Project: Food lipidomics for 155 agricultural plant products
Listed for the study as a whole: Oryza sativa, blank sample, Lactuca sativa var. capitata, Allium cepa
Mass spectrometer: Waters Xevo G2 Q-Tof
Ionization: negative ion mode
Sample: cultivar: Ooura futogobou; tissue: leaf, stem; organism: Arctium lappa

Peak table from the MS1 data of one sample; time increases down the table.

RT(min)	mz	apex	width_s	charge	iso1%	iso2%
4.34	984.5031	1.8e2	10	-	-	-
4.35	880.5393	4.8e2	9	-	-	-
4.35	775.5515	4.2e2	4	-	-	-
4.35	672.4947	3.0e2	7	-	-	-
4.37	846.5767	5.2e2	8	-	-	-
4.37	881.5681	3.6e2	3	-	-	-
4.37	100.9330	3.1e2	17	-	-	-
4.37	743.5570	2.2e2	8	-	-	-
4.37	835.5283	1.9e2	9	-	-	-
4.37	1584.1372	1.5e2	5	-	-	-
4.38	823.5774	4.9e2	5	-	-	-
4.38	685.4915	3.1e2	7	-	-	-
4.40	939.5115	6.4e2	3	-	-	-
4.40	778.5713	4.8e2	8	-	-	-
4.40	671.4687	3.6e2	8	-	-	-
4.40	572.4471	2.6e2	4	-	-	-
4.40	794.5206	1.7e2	11	-	-	-
4.41	142.8828	2.7e2	9	-	-	-
4.41	106.0381	2.3e2	5	-	-	-
4.43	1038.5623	3.0e2	8	-	-	-
4.43	1009.5099	2.6e2	7	-	-	-
4.43	949.5128	1.9e2	9	-	-	-
4.43	842.5444	1.8e2	8	-	-	-
4.44	932.4925	6.4e2	8	-	-	-
4.44	199.8056	2.4e2	8	-	-	-
4.44	1046.5302	1.8e2	6	-	-	-
4.46	195.8077	3.7e2	5	-	-	-
4.48	1095.3828	4.6e2	8	-	-	-
4.48	1047.5476	1.6e2	7	-	-	-
4.51	1035.5179	3.3e2	8	-	-	-
4.51	1018.5441	3.0e2	6	-	-	-
4.51	320.7171	2.1e2	8	-	-	-
4.51	1027.5362	1.6e2	7	-	-	-
4.53	944.4953	5.2e2	10	-	-	-
4.53	433.3710	4.5e2	6	-	-	-
4.53	1022.5324	3.6e2	12	-	-	-
4.53	996.5235	3.1e2	9	-	-	-
4.54	815.5472	6.4e2	6	-	-	-
4.54	515.4306	6.1e2	5	-	-	-
4.54	794.5418	3.6e2	5	-	-	-
4.56	813.5568	3.6e2	5	-	-	-
4.56	739.5222	2.9e2	6	-	-	-
4.56	807.5758	1.7e2	11	-	-	-
4.57	854.5960	2.6e2	9	-	-	-
4.57	1591.1854	2.0e2	6	-	-	-
4.57	848.5836	1.9e2	6	-	-	-
4.58	800.6242	5.0e2	6	-	-	-
4.58	740.5293	3.7e2	6	-	-	-
4.58	694.4483	2.0e2	4	-	-	-
4.60	821.5658	5.1e2	11	-	-	-
4.60	1590.1661	2.4e2	7	-	-	-
4.60	792.5374	2.3e2	4	-	-	-
4.60	717.5233	1.6e2	4	-	-	-
4.60	713.5057	1.6e2	5	-	-	-
4.62	715.5202	4.8e2	10	-	-	-
4.62	771.5681	3.0e2	6	-	-	-
4.62	1530.1313	3.0e2	2	-	-	-
4.62	758.4761	2.5e2	6	-	-	-
4.63	882.5519	4.9e2	11	-	-	-
4.63	847.5862	4.2e2	7	-	-	-
4.63	898.5911	3.7e2	7	-	-	-
4.63	853.6093	1.6e2	3	-	-	-
4.63	824.5496	4.6e2	6	-	-	-
4.64	800.5415	3.1e2	6	-	-	-
4.64	899.5823	2.7e2	9	-	-	-
4.64	549.4981	2.3e2	4	-	-	-
4.64	794.5422	2.3e2	6	-	-	-
4.65	883.5664	6.3e2	8	-	-	-
4.65	834.5944	2.5e2	3	-	-	-
4.65	685.4910	1.9e2	9	-	-	-
4.65	672.4742	1.8e2	9	-	-	-
4.65	791.5259	1.8e2	5	-	-	-
4.67	812.5468	4.0e2	11	-	-	-
4.67	142.8819	2.9e2	6	-	-	-
4.67	136.0493	1.8e2	4	-	-	-
4.69	816.5806	3.9e2	6	-	-	-
4.69	598.5203	3.4e2	5	-	-	-
4.69	695.4633	6.5e2	6	-	-	-
4.69	673.4760	2.9e2	4	-	-	-
4.69	138.0221	2.1e2	6	-	-	-
4.69	841.5952	1.6e2	5	-	-	-
4.70	693.4575	3.7e2	7	-	-	-
4.70	858.6313	2.9e2	6	-	-	-
4.70	825.5569	2.4e2	3	-	-	-
4.70	199.8068	2.0e2	4	-	-	-
4.70	685.4772	1.8e2	7	-	-	-
4.71	624.5547	4.7e2	3	-	-	-
4.71	100.9339	3.9e2	5	-	-	-
4.72	1035.5363	3.7e2	3	-	-	-
4.72	946.4882	2.9e2	2	-	-	-
4.72	1067.4791	2.8e2	4	-	-	-
4.72	977.5085	1.8e2	3	-	-	-
4.72	182.8344	1.6e2	4	-	-	-
4.73	670.5607	6.3e2	5	-	-	-
4.73	1020.5100	5.9e2	4	1	57	-
4.73	1004.5156	5.2e2	6	1	51	-
4.73	774.5964	5.1e2	7	-	-	-
4.73	818.5795	4.6e2	8	-	-	-
4.73	1019.5167	4.2e2	6	-	-	-
4.73	971.4936	3.6e2	4	-	-	-
